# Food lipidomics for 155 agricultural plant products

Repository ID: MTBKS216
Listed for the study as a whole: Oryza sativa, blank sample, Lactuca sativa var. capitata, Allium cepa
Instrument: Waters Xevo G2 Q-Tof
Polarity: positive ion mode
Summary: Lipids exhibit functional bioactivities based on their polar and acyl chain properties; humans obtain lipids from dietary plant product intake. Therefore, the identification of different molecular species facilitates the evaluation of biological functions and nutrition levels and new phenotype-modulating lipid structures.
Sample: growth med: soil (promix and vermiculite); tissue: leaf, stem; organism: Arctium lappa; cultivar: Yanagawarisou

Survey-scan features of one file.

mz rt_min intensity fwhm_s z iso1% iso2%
453.309 1.12 3.4e2 1 - - -
601.404 1.12 3.3e2 4 - - -
129.104 1.12 2.8e2 2 - - -
197.002 1.13 2.8e2 2 - - -
309.215 1.13 3.6e2 6 - - -
144.984 1.15 5.5e2 3 - - -
297.198 1.15 5.4e2 2 - - -
146.983 1.15 4.0e2 2 - - -
327.226 1.15 3.3e2 3 - - -
235.167 1.15 2.9e2 3 - - -
171.148 1.15 5.4e2 2 - - -
822.451 1.15 2.8e2 2 - - -
188.959 1.16 5.9e2 9 - - -
373.256 1.16 5.7e2 2 - - -
315.190 1.16 3.8e2 2 - - -
170.127 1.16 6.1e2 3 - - -
301.222 1.16 3.9e2 1 - - -
391.250 1.16 3.1e2 2 - - -
453.291 1.17 4.6e2 3 - - -
147.923 1.17 6.6e2 2 - - -
278.222 1.18 4.6e2 4 - - -
144.979 1.19 4.8e2 2 - - -
316.288 1.19 1.0e3 2 - - -
316.321 1.19 6.2e2 1 - - -
297.193 1.20 5.4e2 4 - - -
188.957 1.21 7.4e2 5 - - -
197.000 1.21 5.6e2 2 - - -
373.254 1.21 4.6e2 3 - - -
200.202 1.21 3.4e2 2 - - -
294.206 1.23 3.0e2 2 - - -
353.265 1.23 6.0e2 2 - - -
497.319 1.23 5.5e2 1 - - -
391.259 1.23 3.6e2 2 1 39 -
700.344 1.24 6.8e2 1 - - -
299.216 1.24 1.1e3 2 - - -
147.929 1.25 9.4e2 4 - - -
281.165 1.25 4.8e2 3 - - -
391.269 1.25 4.0e2 3 - - -
617.426 1.25 2.9e2 1 - - -
353.269 1.25 1.0e3 4 - - -
518.333 1.26 3.4e2 3 - - -
219.174 1.26 7.5e2 5 - - -
161.132 1.26 1.3e3 5 - - -
265.144 1.27 6.9e2 2 - - -
191.074 1.27 6.0e2 2 - - -
171.145 1.27 3.6e2 2 - - -
335.258 1.27 4.4e2 2 - - -
259.192 1.29 3.0e2 3 - - -
695.387 1.29 3.8e2 3 - - -
696.400 1.29 2.8e2 3 - - -
191.063 1.29 2.8e2 5 - - -
167.034 1.30 5.7e2 4 - - -
699.365 1.30 3.7e2 3 - - -
209.082 1.30 1.3e3 5 - - -
190.954 1.30 6.9e2 3 - - -
856.535 1.30 3.8e2 2 - - -
532.341 1.30 3.7e2 4 - - -
144.985 1.31 4.1e2 3 - - -
282.165 1.32 3.9e2 3 - - -
188.959 1.32 7.9e2 6 - - -
280.167 1.32 6.0e2 3 - - -
299.218 1.33 9.8e2 2 - - -
383.258 1.33 5.9e2 5 - - -
317.291 1.34 5.4e2 2 - - -
199.167 1.34 2.9e2 4 - - -
282.175 1.35 5.2e2 2 - - -
313.232 1.35 7.6e2 2 - - -
293.214 1.35 6.8e2 2 - - -
353.269 1.35 4.0e2 4 - - -
188.958 1.37 7.5e2 4 - - -
316.325 1.37 4.9e2 2 - - -
190.957 1.37 6.9e2 5 - - -
144.984 1.37 4.9e2 4 - - -
197.003 1.37 3.7e2 4 - - -
313.237 1.38 1.2e3 2 - - -
275.200 1.38 7.8e2 4 - - -
190.961 1.38 6.1e2 2 - - -
315.252 1.38 2.8e2 4 - - -
519.338 1.38 4.1e2 3 - - -
279.227 1.40 3.6e2 2 - - -
169.129 1.41 6.6e2 2 - - -
1333.089 1.41 4.0e2 2 - - -
275.196 1.41 1.3e3 3 - - -
1000.523 1.41 3.4e2 2 - - -
1000.814 1.41 3.3e2 3 - - -
293.210 1.41 1.3e3 7 1 24 -
149.026 1.41 5.1e2 3 - - -
1000.567 1.42 8.5e2 2 - - -
279.237 1.42 3.8e2 2 - - -
1003.288 1.42 3.6e2 1 - - -
1332.742 1.42 6.8e2 1 - - -
599.395 1.43 1.3e3 3 - - -
144.981 1.43 4.9e2 3 - - -
1332.091 1.43 2.8e2 2 - - -
147.932 1.43 9.3e2 5 - - -
618.433 1.43 4.0e2 2 - - -
600.413 1.44 9.4e2 2 - - -
329.190 1.44 4.4e2 1 - - -
275.202 1.44 8.0e2 5 - - -
755.475 1.44 3.0e2 3 - - -
483.318 1.45 3.6e2 3 - - -
719.429 1.45 6.2e2 2 - - -
279.232 1.45 5.1e2 8 - - -
560.379 1.46 5.7e2 2 - - -
519.319 1.46 3.7e2 2 - - -
752.461 1.47 6.3e2 8 - - -
759.440 1.47 5.2e2 5 - - -
118.087 1.47 4.0e2 6 - - -
199.168 1.47 3.1e2 8 - - -
553.277 1.48 1.3e3 10 1 33 -
546.363 1.48 1.3e3 6 1 49 -
243.211 1.48 1.1e3 7 - - -
573.378 1.48 1.1e3 6 - - -
391.264 1.48 6.0e2 6 - - -
701.412 1.48 4.7e2 3 - - -
720.433 1.48 3.6e2 5 - - -
734.440 1.48 3.5e2 5 - - -
557.390 1.50 6.4e2 5 - - -
602.399 1.50 4.4e2 5 - - -
621.221 1.50 3.6e2 5 - - -
561.383 1.50 2.9e2 5 - - -
601.418 1.51 6.0e2 6 - - -
516.335 1.51 5.4e2 8 - - -
621.227 1.51 3.2e2 4 - - -
391.278 1.51 3.1e2 7 - - -
243.208 1.52 9.1e2 8 - - -
147.928 1.52 7.0e2 5 - - -
1046.666 1.52 6.0e2 3 - - -
854.521 1.52 4.1e2 9 - - -
623.219 1.52 3.1e2 5 - - -
995.813 1.54 1.2e3 5 2 83 -
169.132 1.54 3.7e2 5 - - -
854.552 1.55 3.4e2 3 - - -
305.196 1.55 2.8e2 9 - - -
546.355 1.56 1.1e3 3 - - -
188.957 1.56 5.6e2 7 - - -
149.022 1.56 3.4e2 8 - - -
995.794 1.57 1.3e3 5 - - -
995.563 1.57 1.1e3 6 2 119 -
999.565 1.57 4.3e2 4 - - -
539.310 1.58 4.8e2 8 - - -
905.536 1.58 3.1e2 10 - - -
534.357 1.60 6.9e2 3 - - -
521.344 1.61 1.1e3 6 - - -
574.397 1.61 6.6e2 4 - - -
904.533 1.61 5.4e2 7 - - -
617.435 1.61 3.3e2 5 - - -
601.419 1.61 9.5e2 2 - - -
275.198 1.61 7.2e2 3 - - -
181.085 1.61 4.2e2 3 - - -
355.276 1.61 3.9e2 4 - - -
904.506 1.61 3.6e2 2 - - -
171.150 1.61 3.5e2 7 - - -
633.413 1.61 3.2e2 8 - - -
585.424 1.62 9.5e2 7 1 19 -
600.419 1.62 4.5e2 5 - - -
619.434 1.62 4.2e2 4 - - -
287.222 1.62 3.7e2 2 - - -
312.175 1.62 3.1e2 3 - - -
902.509 1.62 7.0e2 2 - - -
118.087 1.62 3.6e2 4 - - -
149.932 1.63 8.7e2 9 - - -
293.212 1.63 7.7e2 6 - - -
313.173 1.63 6.6e2 1 - - -
301.216 1.63 4.2e2 2 - - -
712.496 1.63 4.0e2 1 - - -
275.201 1.63 1.0e3 2 - - -
351.165 1.63 6.2e2 2 - - -
553.268 1.63 4.7e2 1 - - -
144.982 1.63 4.0e2 11 - - -
907.462 1.63 3.2e2 2 - - -
403.233 1.64 6.4e2 3 - - -
521.329 1.65 1.3e3 1 - - -
903.520 1.65 5.4e2 2 - - -
317.189 1.65 4.6e2 3 - - -
346.209 1.65 4.0e2 2 - - -
856.548 1.65 2.8e2 3 - - -
634.410 1.65 3.4e2 2 - - -
318.300 1.65 2.9e2 2 - - -
599.399 1.66 3.6e2 5 - - -
600.408 1.66 4.3e2 3 - - -
144.984 1.66 3.8e2 4 - - -
599.410 1.66 3.7e2 2 - - -
329.155 1.67 3.8e2 2 - - -
903.511 1.67 3.6e2 1 - - -
391.255 1.67 2.8e2 1 - - -
602.427 1.68 8.5e2 3 - - -
170.129 1.68 5.6e2 4 - - -
603.421 1.68 4.7e2 2 - - -
951.805 1.68 3.4e2 4 - - -
902.490 1.68 3.3e2 3 - - -
227.199 1.68 3.1e2 2 - - -
147.932 1.68 7.8e2 5 - - -
574.404 1.68 3.7e2 3 - - -
391.270 1.68 3.5e2 2 - - -
342.301 1.69 2.9e2 7 - - -
1269.066 1.69 4.6e2 1 - - -
904.520 1.69 2.9e2 5 - - -
300.285 1.70 3.2e2 1 - - -
272.253 1.71 1.1e3 3 - - -
